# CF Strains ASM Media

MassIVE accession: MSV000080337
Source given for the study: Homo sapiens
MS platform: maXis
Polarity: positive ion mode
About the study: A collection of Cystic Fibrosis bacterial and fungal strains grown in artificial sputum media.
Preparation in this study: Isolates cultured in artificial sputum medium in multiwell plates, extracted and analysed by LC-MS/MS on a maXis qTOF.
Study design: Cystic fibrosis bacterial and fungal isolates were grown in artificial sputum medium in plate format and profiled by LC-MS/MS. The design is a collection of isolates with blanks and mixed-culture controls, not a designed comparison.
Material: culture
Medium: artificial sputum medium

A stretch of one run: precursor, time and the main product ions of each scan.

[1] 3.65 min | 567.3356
mz INTENSITY
338.1381 0.04
328.2227 0.03
297.1726 0.06
296.1644 0.18
295.2061 0.04
295.1621 1.00
230.1157 0.03
185.1633 0.04
183.0810 0.05
182.0793 0.17
167.0826 0.04
154.0851 0.04

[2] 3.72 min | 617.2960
mz INTENSITY
614.3119 0.41
590.9192 0.46
558.0131 0.83
540.0052 1.00
528.9467 0.40
526.5219 0.37
522.1884 0.38
475.9919 0.47
455.9806 0.46
453.2553 0.41
434.2766 0.45
432.8670 0.38
426.0657 0.41
413.9763 0.39
413.2589 0.39
387.1944 0.43
370.2017 0.41
356.2004 0.39
340.1518 0.38
332.1738 0.37
324.2045 0.40
323.1888 0.37
316.1850 0.74
302.1150 0.78
280.1684 0.40
274.1376 0.46
269.9373 0.36
261.0226 0.38
231.1138 0.43
228.1377 0.37
211.1415 0.54
197.1031 0.38
183.1519 0.68
157.1074 0.47
123.0451 0.41
120.0808 0.35

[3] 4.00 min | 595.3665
mz INTENSITY
566.3751 0.04
515.1663 0.04
465.2421 0.05
441.1860 0.04
440.2888 0.04
412.2529 0.04
360.1917 0.04
354.0461 0.06
353.2200 0.04
339.7043 0.04
336.1925 0.04
331.1778 0.04
325.1354 0.05
317.1418 0.05
311.1839 0.06
310.1822 0.14
309.1801 1.00
293.1689 0.05
279.2539 0.03
272.0428 0.05
255.1559 0.04
237.1328 0.04
229.0872 0.05
196.0950 0.13
163.1262 0.04
159.0867 0.04
156.0724 0.04
155.0881 0.04
154.0847 0.06
136.0759 0.04
129.1044 0.04
115.0856 0.05
110.0693 0.04
100.0745 0.04
89.0643 0.04
86.0972 0.04

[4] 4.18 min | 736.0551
mz INTENSITY
734.4551 0.09
734.4067 0.08
696.8351 0.09
675.8691 0.11
672.6945 0.09
645.0058 0.16
644.0947 0.08
644.0112 1.00
618.9905 0.09
607.3248 0.08
604.7849 0.09
600.3542 0.09
562.7003 0.10
541.3109 0.08
510.2104 0.09
488.3011 0.08
457.0672 0.08
445.2074 0.09
438.0681 0.09
421.2738 0.09
410.2572 0.09
405.2717 0.09
304.1476 0.09
283.1371 0.08
283.0668 0.09
223.0260 0.09
213.1194 0.09
212.1165 0.11
201.1268 0.11
190.0889 0.08
185.1609 0.08
173.1283 0.09
129.1066 0.08
115.0356 0.08
89.0661 0.09
68.9172 0.10

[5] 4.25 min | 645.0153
mz INTENSITY
645.0106 0.95
642.3976 0.76
577.9288 0.87
551.8741 0.62
546.2938 0.66
545.0772 1.00
540.1827 0.65
534.2898 0.53
532.0865 0.70
524.7935 0.55
517.7769 0.69
510.7896 0.64
498.9756 0.64
477.8763 0.55
414.8235 0.53
411.0587 0.80
399.2315 0.62
399.0727 0.97
393.1620 0.92
355.1051 0.69
351.2386 0.58
293.1380 0.54
291.1198 0.58
268.8487 0.57
251.9556 0.78
235.1287 0.54
213.0874 0.69
201.1222 0.80
197.1725 0.54
187.1213 0.73
186.9337 0.85
165.0511 0.70
141.0692 0.77
120.9828 0.97
102.0508 0.53
86.0971 0.84

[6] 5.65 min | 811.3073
mz INTENSITY
738.0318 0.06
685.8960 0.08
670.9226 0.06
653.1087 0.11
630.8326 0.08
608.7075 0.07
606.9285 0.08
494.9392 0.08
486.1646 0.07
477.1297 0.07
428.1317 0.13
427.2356 0.08
427.1362 0.20
426.1370 0.37
425.4747 0.09
425.2009 0.08
425.1364 1.00
424.1759 0.08
410.8214 0.07
409.1613 0.12
372.2811 0.06
359.1701 0.09
356.1664 0.06
337.2504 0.07
303.2436 0.08
287.0778 0.09
259.1181 0.09
248.9327 0.08
215.1295 0.08
194.0838 0.10
181.1336 0.08
172.9924 0.09
169.0205 0.07
162.1274 0.07
129.0999 0.08
121.0641 0.08

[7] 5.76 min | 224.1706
mz INTENSITY
208.1029 0.10
207.0579 0.21
207.0318 0.12
206.0947 0.05
205.0829 0.10
201.0379 0.13
183.0515 0.14
181.0721 0.12
180.0730 0.12
179.0901 0.08
179.0589 1.00
172.9640 0.09
164.9900 0.06
163.0450 0.12
150.0377 0.11
149.0192 0.07
146.0206 0.08
144.9895 0.13
144.0432 0.08
131.0883 0.13
131.0022 0.12
121.0313 0.10

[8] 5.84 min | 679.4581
mz INTENSITY
679.4582 1.00
670.8962 0.06
629.9286 0.08
626.1923 0.09
625.8292 0.08
622.0300 0.09
615.7897 0.09
587.1213 0.07
565.1359 0.06
552.4161 0.06
545.9595 0.07
540.2106 0.09
532.6875 0.06
529.2521 0.10
506.8706 0.07
495.2881 0.12
482.2448 0.07
455.2627 0.08
454.1945 0.06
453.1873 0.07
452.7256 0.09
437.1573 0.08
434.9987 0.08
432.0973 0.12
370.2507 0.08
369.0201 0.07
364.9417 0.06
362.1559 0.06
343.1383 0.11
336.7246 0.06
316.1759 0.07
288.0348 0.06
223.1269 0.07
207.1088 0.10
172.0393 0.08
129.0501 0.08

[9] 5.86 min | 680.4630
mz INTENSITY
680.4608 1.00
673.0449 0.13
623.0468 0.13
588.0078 0.13
561.1308 0.15
529.0875 0.12
496.8331 0.18
489.0611 0.15
482.0265 0.12
475.9401 0.12
467.8823 0.14
453.1781 0.18
411.0103 0.13
407.9170 0.12
399.1881 0.15
397.2441 0.11
395.0719 0.20
369.0582 0.13
347.2525 0.13
327.6634 0.12
313.0448 0.13
305.1154 0.12
297.1300 0.14
290.6960 0.18
274.0626 0.12
269.9318 0.12
257.1058 0.14
247.1229 0.14
244.8625 0.13
231.0498 0.17
208.0280 0.13
206.9085 0.13
197.0022 0.12
190.9531 0.13
173.0053 0.13
131.0062 0.18

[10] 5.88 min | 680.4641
mz INTENSITY
680.4655 1.00
678.4245 0.31
677.4307 0.37
639.0016 0.23
625.8642 0.24
623.0626 0.35
622.0250 0.50
594.7274 0.31
553.9170 0.45
548.9922 0.25
547.0238 0.36
545.2446 0.39
533.5873 0.31
528.2330 0.28
504.9979 0.35
504.0865 0.30
497.0284 0.37
477.8765 0.24
469.3586 0.26
453.1708 0.42
437.1940 0.34
401.1126 0.27
381.0926 0.29
360.1614 0.30
348.1868 0.24
346.0388 0.41
265.0068 0.49
245.0742 0.44
242.9627 0.29
242.0681 0.31
235.1776 0.24
230.1233 0.44
224.1853 0.30
216.0517 0.28
179.0766 0.34
157.0897 0.38

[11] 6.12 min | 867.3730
mz INTENSITY
624.2742 0.03
455.1692 0.15
454.1714 0.20
453.2241 0.05
453.1671 1.00
438.1928 0.06
437.1949 0.09
424.1718 0.04
164.0771 0.03

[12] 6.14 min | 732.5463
mz INTENSITY
715.5006 0.17
680.5649 0.12
677.2345 0.10
644.0043 0.10
641.0034 0.13
591.4600 0.13
561.0703 0.11
556.1653 0.11
536.2772 0.12
533.9044 0.11
527.1693 0.11
456.7701 0.12
438.2489 0.16
438.1983 0.22
437.1923 1.00
377.8517 0.11
351.1682 0.11
316.2893 0.10
316.1691 0.12
313.2703 0.11
291.0658 0.14
269.7003 0.15
236.9338 0.12
235.1747 0.11
233.1768 0.19
202.1075 0.13
184.0704 0.15
176.1388 0.12
175.1535 0.13
175.1319 0.17
166.9799 0.12
147.0673 0.16
135.0807 0.16
117.0935 0.36
115.0728 0.13
53.9241 0.11

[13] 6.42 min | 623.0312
mz INTENSITY
623.0307 1.00
559.0046 0.11
558.0214 0.31
540.0070 1.00
534.8692 0.08
491.6541 0.08
478.9830 0.08
477.9899 0.36
475.9943 0.21
472.7151 0.08
458.9800 0.08
458.0222 0.09
457.9714 0.08
456.9930 0.11
455.9903 0.36
454.0041 0.08
417.0251 0.07
415.9744 0.19
413.9767 0.20
395.9659 0.09
394.9755 0.09
393.9741 0.28
365.8158 0.08
353.9521 0.17
352.9550 0.08
351.9571 0.16
349.8097 0.07
331.9470 0.19
312.9466 0.08
309.9536 0.11
291.9382 0.11
290.9213 0.11
289.9421 0.17
287.9470 0.10
169.0178 0.08
125.9897 0.08

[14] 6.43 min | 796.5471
mz INTENSITY
796.5396 1.00
793.5095 0.14
709.9626 0.14
705.9640 0.18
698.6100 0.13
686.1403 0.13
662.1721 0.15
653.5656 0.14
632.0910 0.13
621.0894 0.14
611.1864 0.23
609.5019 0.16
595.8090 0.28
579.2488 0.16
576.7255 0.13
551.0669 0.13
509.0616 0.19
507.2826 0.17
504.2735 0.15
469.0227 0.14
467.2765 0.20
466.3145 0.14
452.1761 0.20
449.0156 0.13
361.2298 0.17
351.2537 0.17
325.9567 0.14
324.7304 0.16
291.2149 0.20
253.1087 0.19
213.0439 0.18
201.0941 0.15
188.9614 0.13
184.0775 0.13
173.0499 0.22
118.0925 0.22

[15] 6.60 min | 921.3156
mz INTENSITY
850.6387 0.05
847.2388 0.05
769.0461 0.06
749.0295 0.05
704.3752 0.05
701.2291 0.05
679.0151 0.06
664.4197 0.06
629.0412 0.05
622.0609 0.05
571.2250 0.06
566.1385 0.05
564.0593 0.05
561.3244 0.06
529.2753 0.05
521.0891 0.05
499.2602 0.05
476.2781 0.05
474.7444 0.06
474.3460 0.06
412.1802 0.05
359.1022 0.05
323.2813 0.05
322.3313 0.05
322.2671 0.08
314.2668 0.05
313.2756 0.06
301.2924 0.09
300.2895 0.30
296.6747 0.05
284.2957 0.10
283.2836 0.18
282.2791 1.00
253.2764 0.05
252.2671 0.05
223.0410 0.05

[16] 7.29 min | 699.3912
mz INTENSITY
699.3937 0.55
697.3705 0.11
649.1265 0.10
605.5399 0.10
556.3290 0.12
554.3446 0.12
553.4025 0.13
526.2930 0.11
518.9675 0.12
503.2421 0.24
492.9993 0.18
478.2351 0.11
461.2757 0.16
447.0885 0.12
436.9871 0.11
423.0464 0.12
407.9333 0.11
407.2776 0.15
397.3711 0.12
390.2508 0.11
343.2216 0.20
340.1843 0.14
316.1230 0.11
315.1044 0.13
303.0912 0.14
265.1751 0.12
244.1478 0.11
184.0728 1.00
167.0671 0.12
163.1490 0.10
161.0534 0.10
124.0856 0.14
123.9462 0.14
99.9432 0.10
98.9857 0.14
62.9213 0.10

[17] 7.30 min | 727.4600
mz INTENSITY
727.4590 1.00
723.5145 0.14
710.4976 0.16
708.4821 0.15
666.4860 0.34
583.5049 0.15
548.4707 0.13
542.5881 0.12
467.3753 0.15
439.1672 0.15
437.2739 0.15
427.2312 0.17
422.2005 0.21
414.2652 0.19
404.0122 0.12
381.4264 0.17
375.8448 0.13
369.2036 0.14
345.2368 0.20
339.2793 0.13
317.2054 0.12
305.2545 0.13
294.1737 0.22
292.1316 0.12
285.2987 0.15
279.0412 0.13
274.1615 0.17
274.1023 0.12
259.2172 0.17
227.2015 0.21
223.1745 0.13
201.0039 0.13
192.0783 0.14
146.9805 0.16
102.0689 0.19
89.0580 0.22

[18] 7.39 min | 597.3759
mz INTENSITY
595.3806 0.14
354.1862 0.03
321.2285 0.05
321.1965 0.03
320.2723 0.04
320.2283 0.23
319.2717 0.04
319.2248 1.00
301.1399 0.12
242.2881 0.03
235.0896 0.03

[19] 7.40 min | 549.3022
mz INTENSITY
549.3006 0.16
487.2770 0.13
475.1956 0.12
466.3539 0.16
458.1184 0.12
455.1576 0.16
437.1458 0.13
387.2180 0.13
380.1754 0.55
379.1721 1.00
378.7337 0.12
341.3077 0.28
325.1646 0.13
324.2225 0.13
319.2211 0.15
298.1768 0.12
253.0997 0.13
251.1333 0.13
250.0854 0.16
247.2039 0.23
242.2819 0.14
238.0400 0.12
233.1074 0.15
209.1137 0.13
199.1794 0.15
199.0952 0.28
184.0716 0.25
177.1096 0.18
170.8086 0.13
148.0842 0.14
135.0785 0.13
127.0349 0.12
125.0509 0.13
123.1135 0.12
112.1132 0.13
104.9921 0.26

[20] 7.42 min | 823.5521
mz INTENSITY
739.6415 0.05
706.4447 0.05
677.4774 0.05
642.5643 0.05
626.5856 0.04
549.3177 0.04
543.2737 0.04
532.7841 0.05
529.3231 0.11
528.3205 0.40
527.3198 1.00
526.2822 0.06
517.6189 0.05
486.0986 0.04
465.2419 0.05
463.2075 0.05
456.1583 0.05
428.3207 0.08
381.2624 0.05
362.8904 0.05
359.2340 0.06
358.1789 0.05
357.1874 0.08
342.2185 0.05
301.1425 0.07
296.1442 0.06
293.1279 0.05
281.9376 0.04
279.1375 0.04
247.7422 0.06
211.1246 0.06
186.0679 0.05
184.0731 0.11
165.1201 0.05
164.0082 0.05
133.0872 0.07

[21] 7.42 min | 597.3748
mz INTENSITY
595.3811 0.18
595.3044 0.06
473.0739 0.07
452.0282 0.06
431.2219 0.06
415.2692 0.05
413.1937 0.07
341.2006 0.06
331.9559 0.06
322.2313 0.05
320.2260 0.22
319.2231 1.00
319.0917 0.06
317.2019 0.05
302.1886 0.05
301.1402 0.29
299.1072 0.05
299.0797 0.06
258.8685 0.07
257.2176 0.08
243.0637 0.08
235.2020 0.07
234.9825 0.07
227.0458 0.07
211.1391 0.07
199.1061 0.06
195.0986 0.08
189.1500 0.05
182.1515 0.08
177.2115 0.06
168.0707 0.06
148.9439 0.07
147.0649 0.09
132.9359 0.06
122.1051 0.06
115.0749 0.07

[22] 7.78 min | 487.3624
mz INTENSITY
487.3590 1.00
469.2425 0.08
461.0668 0.07
445.1322 0.06
445.0231 0.04
423.2920 0.07
379.1743 0.08
377.2183 0.05
371.1735 0.08
355.2141 0.09
351.2800 0.08
343.2189 0.07
340.2871 0.09
313.0733 0.04
297.2023 0.06
291.1133 0.07
288.2038 0.07
264.2599 0.08
253.1563 0.07
243.1240 0.07
219.1718 0.09
216.9732 0.09
213.1659 0.06
209.9652 0.05
184.0717 0.08
141.0623 0.08

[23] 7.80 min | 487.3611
mz INTENSITY
487.3629 1.00
483.5777 0.06
475.3165 0.08
466.3277 0.06
461.3273 0.09
452.3456 0.07
446.3199 0.11
443.2302 0.08
437.8979 0.12
389.1759 0.08
388.2744 0.11
355.2142 0.10
342.2518 0.08
321.2403 0.08
319.2304 0.11
315.2155 0.06
315.1909 0.15
310.2274 0.07
309.2688 0.07
308.0186 0.08
253.0709 0.08
223.0915 0.07
207.0632 0.10
189.0244 0.08
184.0696 0.09
180.0811 0.10
167.1418 0.09
164.9280 0.12
133.1034 0.08
126.1022 0.09
124.0901 0.12
120.0840 0.09
115.9637 0.12
109.0965 0.12
105.0751 0.09
95.0815 0.12

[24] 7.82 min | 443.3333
mz INTENSITY
443.3333 1.00
440.4263 0.08
440.3888 0.08
438.9133 0.09
426.3320 0.08
425.3147 0.11
424.3109 0.08
404.9238 0.07
380.3092 0.08
371.1810 0.07
344.2367 0.07
342.8698 0.09
342.3252 0.08
341.3303 0.22
340.3236 0.17
323.1741 0.09
311.1312 0.07
300.2854 0.11
285.8597 0.07
284.2676 0.22
283.2590 0.27
281.0538 0.08
255.9949 0.07
254.2454 0.09
244.9125 0.07
243.0991 0.08
183.0649 0.08
181.0907 0.07
160.9324 0.10
146.0638 0.12
132.9841 0.11
127.0549 0.10
124.1344 0.11
112.9185 0.11
102.1071 0.11
102.0892 0.17

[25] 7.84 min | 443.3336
mz INTENSITY
443.3330 1.00
441.4823 0.08
440.4721 0.13
440.4096 0.15
439.0298 0.09
385.4707 0.06
382.3315 0.07
368.3332 0.10
367.3076 0.08
366.2683 0.12
349.3116 0.06
341.3206 0.09
340.3140 0.16
315.1024 0.07
313.2842 0.10
300.2841 0.07
284.7919 0.10
284.3425 0.07
283.2602 0.24
282.0444 0.05
275.8460 0.13
254.2453 0.06
249.9497 0.12
235.1166 0.09
220.1086 0.13
219.0570 0.07
184.0721 0.10
179.0899 0.15
166.1665 0.08
166.0742 0.10
147.0769 0.09
135.1222 0.13
113.0664 0.09
110.1057 0.12
84.0802 0.17
81.0834 0.14

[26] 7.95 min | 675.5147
mz INTENSITY
672.5446 0.04
613.4732 0.03
535.4804 0.04
496.3503 0.05
381.2709 0.04
381.1428 0.04
378.2671 0.07
377.3336 0.04
377.2656 0.48
377.2216 0.04
362.2617 0.04
337.3047 0.04
337.2134 0.04
335.1177 0.04
324.2634 0.03
323.2615 0.06
322.2426 0.18
321.2395 1.00
320.8658 0.03
320.2394 0.04
319.0773 0.03
311.1414 0.04
309.2019 0.03
309.1422 0.04
296.8491 0.05
290.1505 0.04
288.0685 0.03
273.8060 0.04
235.9035 0.03
227.0366 0.04
222.0977 0.03
204.0874 0.04
203.0494 0.04
193.0851 0.03
193.0574 0.04
184.0730 0.04

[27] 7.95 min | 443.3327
mz INTENSITY
443.3339 1.00
440.3982 0.07
371.1883 0.07
367.2046 0.08
353.1859 0.07
351.1342 0.10
347.2562 0.07
342.3249 0.07
341.3136 0.07
339.3852 0.07
335.1678 0.10
331.1340 0.09
298.2756 0.08
284.2678 0.09
283.2658 0.07
281.1602 0.11
274.1119 0.08
260.1171 0.08
245.0336 0.08
244.0886 0.07
242.2813 0.10
239.1540 0.06
229.0478 0.08
215.0388 0.10
195.1456 0.07
191.1426 0.06
188.9968 0.06
184.0774 0.09
178.9808 0.09
165.0051 0.06
153.0769 0.10
131.0494 0.07
124.1210 0.06
121.0595 0.07
109.0984 0.10
95.0871 0.07

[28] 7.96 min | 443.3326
mz INTENSITY
443.3326 1.00
441.4110 0.05
441.2927 0.07
424.3093 0.05
414.3903 0.04
411.9135 0.07
399.2434 0.05
391.4020 0.07
387.7844 0.05
384.3473 0.04
383.1090 0.05
369.2262 0.05
368.3330 0.05
364.2963 0.05
352.3459 0.06
340.3244 0.10
336.1666 0.06
335.1628 0.11
329.8295 0.04
327.0699 0.04
324.3828 0.06
284.2614 0.06
282.9831 0.08
271.9802 0.05
267.9693 0.08
255.0286 0.08
241.0916 0.04
229.9302 0.05
220.8581 0.08
184.9468 0.05
181.9505 0.07
159.1016 0.07
152.1143 0.06
137.0491 0.04
132.1006 0.05
129.9141 0.09

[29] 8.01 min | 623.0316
mz INTENSITY
623.0295 1.00
621.4247 0.07
558.0147 0.41
541.0109 0.18
540.0050 0.74
495.7311 0.08
494.0021 0.08
477.9923 0.38
475.9949 0.21
457.9835 0.14
455.9888 0.10
442.4981 0.08
415.9689 0.20
413.9748 0.12
394.9755 0.12
393.9664 0.41
354.1322 0.09
353.9557 0.15
333.9584 0.09
331.9543 0.16
327.2753 0.07
321.2438 0.07
313.0136 0.08
310.9175 0.09
294.9995 0.08
289.9417 0.18
287.9485 0.07
273.8721 0.08
270.9390 0.07
270.1445 0.10
250.1763 0.07
231.1196 0.08
224.9809 0.09
204.9775 0.10
157.1023 0.08
125.9916 0.12

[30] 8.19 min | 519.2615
mz INTENSITY
519.2616 1.00
516.3543 0.05
503.3067 0.10
489.3657 0.05
461.2711 0.08
451.1842 0.05
428.3832 0.05
425.0612 0.07
424.4631 0.08
401.3125 0.05
388.3258 0.06
377.2883 0.07
371.3080 0.08
364.1769 0.08
363.1738 0.11
345.2379 0.08
325.1933 0.08
324.1116 0.08
313.3587 0.07
309.1119 0.06
286.1796 0.06
284.1822 0.06
277.1787 0.07
274.2509 0.05
271.2372 0.06
270.9361 0.07
269.1460 0.09
253.1345 0.07
231.0625 0.07
223.1363 0.07
170.0016 0.10
140.9751 0.08
138.1314 0.07
132.0438 0.07
103.0737 0.09
81.0317 0.08

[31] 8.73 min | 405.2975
mz INTENSITY
405.2962 0.21
403.3058 0.27
393.3676 0.53
385.3541 0.32
368.3412 0.13
349.1783 0.29
347.2902 0.23
339.3126 0.25
321.2155 0.18
319.3194 0.25
308.1687 0.24
294.9928 0.32
283.2846 0.34
266.2803 0.21
265.2725 0.27
264.2666 0.87
241.1908 0.29
241.1506 0.24
215.1442 0.17
203.0242 0.24
201.0943 0.29
195.0870 0.33
187.1488 0.30
184.0743 1.00
182.0862 0.36
171.1334 0.36
159.0342 0.32
145.1021 0.29
139.1846 0.36
125.0003 0.26
123.0803 0.13
122.0692 0.40
121.0618 0.31
98.9863 0.36
82.0728 0.43

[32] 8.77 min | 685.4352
mz INTENSITY
685.4407 0.52
682.3082 0.11
641.4310 0.14
621.5502 0.11
548.4733 0.20
547.4697 1.00
546.8347 0.09
543.4282 0.10
522.3195 0.16
413.0240 0.12
388.2194 0.11
364.9989 0.09
344.1961 0.11
335.2745 0.11
323.1991 0.13
320.2291 0.12
311.2515 0.12
280.2678 0.10
270.2816 0.13
266.1471 0.10
254.1217 0.16
238.2220 0.10
237.2179 0.28
211.2373 0.16
204.0791 0.13
203.0240 0.13
184.1099 0.17
184.0710 0.56
183.9481 0.10
172.9009 0.11
171.1072 0.14
135.1153 0.15
124.0126 0.12
121.1044 0.23
115.1154 0.11
109.1047 0.17

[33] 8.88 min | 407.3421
mz INTENSITY
407.3404 1.00
405.2265 0.04
381.2248 0.04
380.3287 0.05
368.3830 0.05
334.3399 0.06
328.1857 0.04
312.8729 0.04
308.2523 0.05
305.2234 0.04
301.2289 0.04
297.1338 0.06
287.1956 0.07
278.8388 0.04
267.8655 0.05
265.2688 0.04
264.2667 0.21
251.0448 0.05
250.1783 0.04
248.1649 0.05
233.1124 0.05
199.0052 0.04
187.1107 0.05
185.0714 0.08
184.0755 0.29
164.1026 0.04
156.1370 0.04
150.0815 0.04
148.1106 0.06
125.0009 0.05
124.9419 0.05
124.0835 0.05
120.0824 0.06
104.0607 0.07
83.0880 0.06
81.0191 0.04

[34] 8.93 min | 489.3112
mz INTENSITY
489.3133 1.00
487.3723 0.05
487.3273 0.06
475.2902 0.06
473.4026 0.05
465.3577 0.05
461.8694 0.06
431.2632 0.04
430.2153 0.04
429.2850 0.07
426.3237 0.05
423.3163 0.06
418.2072 0.06
391.2961 0.06
386.2986 0.07
378.1220 0.06
377.1756 0.06
367.2010 0.04
363.1849 0.10
362.1712 0.05
321.2365 0.06
292.2743 0.07
268.0281 0.05
267.0364 0.06
248.0583 0.06
245.1023 0.06
242.1083 0.05
231.1255 0.06
207.0660 0.04
184.0667 0.07
164.8520 0.05
163.0043 0.05
153.1262 0.13
125.0996 0.08
120.9656 0.06
109.1026 0.05

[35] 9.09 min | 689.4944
mz INTENSITY
689.4960 1.00
687.4816 0.23
686.6773 0.08
686.4858 0.09
686.4421 0.18
661.4362 0.09
551.5010 0.21
549.4783 0.15
548.4736 0.27
547.6010 0.08
547.5624 0.10
547.4713 0.58
542.3340 0.09
487.3376 0.09
397.2922 0.08
373.2714 0.11
353.2355 0.09
328.2308 0.09
327.2326 0.10
313.2704 0.09
293.1486 0.11
292.2236 0.08
291.2177 0.10
250.1763 0.15
237.2553 0.11
237.2217 0.14
235.0955 0.09
233.1752 0.09
233.0335 0.08
219.2054 0.11
184.0726 0.29
176.1362 0.17
123.1125 0.09
123.0803 0.09
117.0881 0.12
86.0954 0.09

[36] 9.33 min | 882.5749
mz INTENSITY
879.6213 0.19
868.5783 0.15
865.6106 0.13
823.5743 0.16
750.5542 0.13
699.4307 0.14
698.5740 0.14
682.4706 0.16
680.4927 0.13
675.6271 0.14
627.5270 0.16
625.5119 0.15
622.4829 0.14
620.5799 0.13
605.5521 0.13
600.2527 0.13
577.3087 0.16
551.5020 0.24
550.4895 0.40
549.4858 1.00
535.4124 0.13
512.1706 0.16
449.2773 0.14
425.3109 0.15
392.8198 0.15
353.0634 0.17
306.9799 0.13
305.9822 0.36
293.9593 0.15
283.0169 0.16
277.9534 0.14
266.9750 0.17
235.2023 0.14
184.0723 0.18
162.0771 0.28
86.0973 0.15

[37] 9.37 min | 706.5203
mz INTENSITY
704.5651 0.09
704.4749 0.06
692.2299 0.06
667.4508 0.06
622.0454 0.07
606.5570 0.10
605.5383 0.07
566.5212 0.08
565.5529 0.18
564.5034 0.16
564.4613 0.06
563.5029 0.10
562.4911 0.12
561.4875 0.07
537.3681 0.06
535.3701 0.06
532.4626 0.06
367.2694 0.06
349.2632 0.06
340.3197 0.09
279.2237 0.06
265.2565 0.06
233.1819 0.11
186.0812 0.06
185.1172 0.06
185.0760 0.13
184.0727 1.00
179.8408 0.06
177.1267 0.06
175.1360 0.12
123.1198 0.07
117.0897 0.21
99.0806 0.06
95.0852 0.06
83.0861 0.08
63.9886 0.06

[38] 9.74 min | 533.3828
mz INTENSITY
533.3801 1.00
531.4244 0.20
531.3568 0.14
530.5295 0.12
493.4325 0.11
489.3661 0.11
489.1367 0.16
473.1393 0.11
461.2464 0.14
437.2328 0.11
435.3643 0.13
420.2345 0.12
405.1762 0.12
391.1864 0.11
386.3303 0.12
377.2069 0.17
369.3377 0.11
363.1770 0.12
362.1645 0.13
361.2680 0.12
346.2870 0.12
339.2849 0.24
335.2749 0.12
307.1088 0.13
304.3005 0.16
293.0976 0.12
282.2780 0.11
252.1264 0.12
251.1258 0.22
224.2332 0.13
215.1238 0.12
202.1019 0.11
197.1058 0.11
195.1029 0.12
179.1061 0.13
173.1128 0.11

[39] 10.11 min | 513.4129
mz INTENSITY
513.4156 1.00
496.3957 0.12
495.3878 0.09
471.4676 0.12
469.3209 0.14
465.3670 0.12
428.2679 0.11
408.7816 0.13
397.3678 0.09
382.6665 0.14
363.7813 0.09
336.7909 0.10
331.2253 0.11
311.2993 0.10
285.8164 0.12
285.3025 0.10
284.2961 0.15
284.2659 0.10
283.2645 0.09
283.1877 0.09
256.2651 0.16
247.0922 0.10
242.1736 0.11
229.1476 0.13
228.1257 0.12
227.0850 0.11
203.1037 0.09
161.1243 0.10
155.0115 0.14
154.9447 0.09
133.0829 0.10
130.8611 0.14
124.0858 0.09
121.1035 0.14
110.9753 0.12
88.0766 0.10

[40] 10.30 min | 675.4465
mz INTENSITY
673.6705 0.19
673.5897 0.16
673.5035 1.00
673.4017 0.15
673.3346 0.12
672.9766 0.15
672.6178 0.13
672.4705 0.14
671.4944 0.14
636.9235 0.16
586.5104 0.16
566.3753 0.12
565.3445 0.14
536.4756 0.37
535.4708 0.28
514.4988 0.14
487.3322 0.16
417.2649 0.12
413.2182 0.17
291.0625 0.16
282.2950 0.16
280.2614 0.13
262.2506 0.13
261.1733 0.16
244.1635 0.16
215.1642 0.13
215.0625 0.13
207.1434 0.15
206.1375 0.43
203.1290 0.16
195.8046 0.21
177.1158 0.18
157.1241 0.13
145.0853 0.19
119.0819 0.16
87.0435 0.15
